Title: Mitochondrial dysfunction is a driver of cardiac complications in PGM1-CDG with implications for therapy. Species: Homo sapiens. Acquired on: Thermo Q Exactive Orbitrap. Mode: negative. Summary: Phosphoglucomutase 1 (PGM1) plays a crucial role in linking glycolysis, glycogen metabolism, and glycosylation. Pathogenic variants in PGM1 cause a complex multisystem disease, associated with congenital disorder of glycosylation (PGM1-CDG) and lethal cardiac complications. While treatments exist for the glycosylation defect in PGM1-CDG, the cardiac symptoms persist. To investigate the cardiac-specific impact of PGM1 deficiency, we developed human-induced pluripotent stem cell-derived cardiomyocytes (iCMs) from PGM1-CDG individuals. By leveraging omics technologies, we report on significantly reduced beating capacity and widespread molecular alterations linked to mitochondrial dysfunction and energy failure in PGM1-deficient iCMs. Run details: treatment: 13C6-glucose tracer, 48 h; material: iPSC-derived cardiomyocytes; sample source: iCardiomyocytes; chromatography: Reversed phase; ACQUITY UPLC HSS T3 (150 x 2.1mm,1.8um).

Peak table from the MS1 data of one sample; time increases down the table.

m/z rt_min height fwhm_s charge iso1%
367.250 27.01 1.1e6 9 - -
648.459 27.01 4.7e5 13 - -
309.218 27.02 4.0e6 14 1 19
332.270 27.02 8.4e5 14 - -
280.179 27.02 6.0e5 7 - -
293.187 27.03 2.0e6 11 1 17
315.228 27.03 1.5e6 14 - -
246.190 27.03 9.7e5 16 - -
717.516 27.03 8.6e5 12 1 49
413.302 27.04 3.4e6 22 - -
355.223 27.04 9.2e5 28 - -
480.344 27.06 2.1e6 19 - -
663.470 27.06 6.7e5 9 1 45
285.218 27.06 6.6e5 31 - -
157.123 27.07 1.2e7 13 1 10
295.202 27.07 5.1e6 15 1 17
263.212 27.08 2.2e6 15 1 18
305.208 27.08 2.0e6 17 - -
220.134 27.08 9.7e5 16 - -
395.327 27.08 5.3e5 14 - -
391.259 27.08 4.6e5 13 - -
481.348 27.09 6.2e5 16 - -
296.186 27.10 3.2e6 15 - -
339.264 27.10 5.8e5 16 - -
399.286 27.11 1.3e6 16 - -
367.272 27.11 9.6e5 6 - -
245.187 27.11 7.1e6 17 - -
252.197 27.11 1.3e6 14 - -
366.301 27.11 1.0e6 13 - -
169.087 27.11 9.3e5 14 - -
394.259 27.11 6.9e5 21 - -
278.176 27.12 7.6e6 12 1 17
237.137 27.12 2.3e6 13 1 14
386.254 27.13 1.6e6 36 - -
212.202 27.13 7.6e5 9 - -
415.317 27.14 6.0e5 28 - -
222.113 27.14 4.5e5 18 - -
168.103 27.15 6.4e5 60 - -
349.248 27.16 1.3e7 17 1 21
334.238 27.16 6.5e6 11 1 22
354.227 27.16 4.7e6 18 1 20
408.309 27.17 2.2e6 13 1 23
447.134 27.17 2.0e6 10 1 19
653.620 27.17 1.5e6 7 1 41
293.223 27.17 8.8e5 20 - -
422.294 27.17 6.2e5 13 - -
385.226 27.17 4.9e5 11 - -
116.929 27.18 8.2e6 19 - -
281.195 27.18 3.4e6 20 1 8
169.123 27.18 1.1e6 19 - -
386.327 27.18 9.5e5 11 - -
316.168 27.18 4.5e5 14 - -
435.286 27.19 2.9e6 10 1 24
485.432 27.19 6.0e5 12 - -
251.152 27.20 2.6e6 12 1 14
352.212 27.21 5.1e5 54 - -
325.158 27.22 8.5e5 9 - -
323.186 27.23 1.4e6 12 - -
329.244 27.24 3.5e6 11 1 18
666.615 27.24 1.4e6 10 1 49
316.212 27.24 1.2e6 16 - -
227.213 27.24 9.9e5 10 - -
375.278 27.26 3.3e6 16 1 23
234.150 27.26 9.1e5 17 - -
364.259 27.26 8.6e5 10 - -
213.197 27.26 7.0e5 15 - -
426.322 27.26 6.8e5 14 - -
427.354 27.26 4.4e5 22 - -
385.306 27.27 1.1e6 20 1 23
238.181 27.29 1.4e6 14 1 14
410.254 27.29 7.0e5 63 - -
190.124 27.29 6.9e5 13 - -
252.160 27.30 1.9e6 21 1 16
267.207 27.30 5.5e5 12 - -
595.506 27.31 4.4e5 9 - -
495.344 27.32 5.1e5 17 - -
224.165 27.33 5.7e6 16 1 15
328.212 27.33 5.0e6 14 1 19
609.521 27.33 1.6e6 8 1 42
330.228 27.34 4.0e6 20 1 18
339.301 27.34 2.3e6 21 1 21
318.183 27.34 1.9e6 14 - -
270.207 27.35 5.5e6 20 1 16
283.110 27.35 9.6e5 10 - -
299.233 27.37 3.0e6 14 1 19
265.200 27.37 5.3e5 19 - -
499.375 27.38 7.7e5 9 1 29
501.391 27.38 6.1e5 7 - -
566.454 27.38 4.8e5 21 - -
326.163 27.38 4.5e5 10 - -
513.391 27.39 3.5e6 9 1 31
312.178 27.39 3.1e6 10 1 15
126.129 27.39 2.6e6 12 1 9
509.360 27.39 2.5e6 14 - -
570.486 27.39 1.8e6 7 1 31
329.207 27.39 9.9e5 13 - -
396.323 27.39 6.9e5 13 - -
320.180 27.39 6.7e5 13 - -
461.359 27.39 6.2e5 6 - -
389.301 27.39 5.8e5 12 - -
116.929 27.40 7.8e6 135 - -
226.181 27.40 7.9e5 37 - -
494.396 27.40 5.1e5 11 - -
444.308 27.41 4.7e5 16 - -
510.363 27.43 7.5e5 14 - -
394.332 27.43 4.8e5 11 - -
362.280 27.44 1.4e6 10 1 22
511.376 27.45 5.9e5 12 - -
328.248 27.46 1.8e6 19 1 22
315.264 27.46 5.8e5 20 - -
290.176 27.47 1.3e6 11 1 18
254.212 27.51 1.9e6 13 - -
337.285 27.53 3.1e6 14 1 21
314.233 27.53 2.0e6 15 - -
287.222 27.53 9.3e5 16 - -
206.155 27.54 1.0e7 13 1 14
193.123 27.54 3.4e6 13 1 12
413.338 27.54 4.4e5 16 - -
348.217 27.56 1.1e6 13 1 24
313.249 27.57 1.0e6 13 - -
297.218 27.58 3.1e6 20 1 17
381.275 27.58 8.7e6 10 1 20
277.144 27.58 1.6e6 32 - -
315.228 27.58 8.6e5 14 - -
268.228 27.58 7.5e5 25 - -
323.270 27.58 5.0e5 24 - -
343.259 27.59 3.3e6 16 - -
292.191 27.59 1.8e6 10 1 18
508.376 27.59 1.1e6 8 1 25
317.199 27.59 1.0e6 8 - -
293.187 27.59 7.2e5 16 - -
341.243 27.60 1.3e7 13 1 19
281.223 27.60 7.1e6 13 1 18
362.244 27.60 4.8e5 12 - -
277.180 27.62 2.6e6 9 1 18
294.207 27.63 1.5e6 14 1 20
321.254 27.63 1.2e6 10 1 21
327.228 27.64 9.7e5 15 - -
357.311 27.65 5.8e5 13 - -
421.270 27.66 5.8e5 21 - -
394.259 27.67 2.6e6 14 - -
316.248 27.67 1.7e6 14 1 20
283.191 27.68 7.3e5 13 - -
242.212 27.68 5.9e5 12 - -
256.192 27.68 4.6e5 17 - -
437.338 27.69 1.5e6 16 1 25
366.228 27.69 5.1e5 156 - -
271.191 27.69 4.5e5 11 - -
395.263 27.70 6.1e5 14 - -
609.521 27.70 4.7e5 13 - -
408.309 27.71 1.0e6 13 1 24
579.511 27.71 6.9e5 9 1 32
73.030 27.73 2.6e6 9 - -
565.423 27.73 1.8e6 7 1 35
279.207 27.73 1.0e6 17 1 19
564.439 27.73 7.1e5 7 1 33
364.209 27.74 2.2e6 10 - -
192.139 27.75 6.9e6 14 1 14
279.244 27.75 1.5e6 13 1 18
338.233 27.76 5.6e6 13 1 19
358.259 27.76 2.5e6 14 1 23
395.364 27.76 4.8e5 21 - -
272.223 27.77 3.7e6 14 1 16
337.249 27.77 2.2e6 14 1 19
172.134 27.77 2.0e6 13 - -
282.200 27.77 4.9e5 4 - -
409.343 27.78 9.3e6 13 1 25
252.197 27.78 3.6e6 17 - -
256.228 27.78 1.3e6 17 1 18
250.145 27.78 8.4e5 18 - -
282.199 27.78 4.6e5 12 - -
130.944 27.79 1.6e7 15 - -
268.155 27.79 5.1e5 26 - -
345.239 27.79 4.6e5 20 - -
332.186 27.80 1.1e6 22 1 24
239.165 27.80 4.5e5 12 - -
373.270 27.81 6.3e5 33 - -
295.238 27.82 9.7e5 23 1 21
294.218 27.82 6.1e5 13 - -
313.213 27.85 8.9e5 16 - -
238.258 27.85 6.9e5 20 - -
307.202 27.85 5.3e5 12 - -
73.030 27.86 2.5e6 179 - -
397.270 27.86 8.6e5 52 - -
426.322 27.86 5.1e5 13 - -
288.217 27.87 6.3e5 14 - -
396.275 27.88 1.6e6 27 - -
335.270 27.88 9.5e5 46 - -
427.318 27.91 8.7e5 24 - -
395.291 27.92 3.0e6 21 1 24
445.199 27.92 6.8e5 10 - -
366.264 27.92 5.4e5 13 - -
498.355 27.93 8.8e5 13 1 27
484.412 27.93 7.3e5 13 1 31
294.243 27.94 7.4e5 12 - -
439.281 27.94 4.8e5 18 - -
113.022 27.96 1.5e6 285 - -
437.302 27.96 1.1e6 21 - -
336.217 27.97 5.7e5 124 - -
308.222 27.99 2.5e6 13 1 21
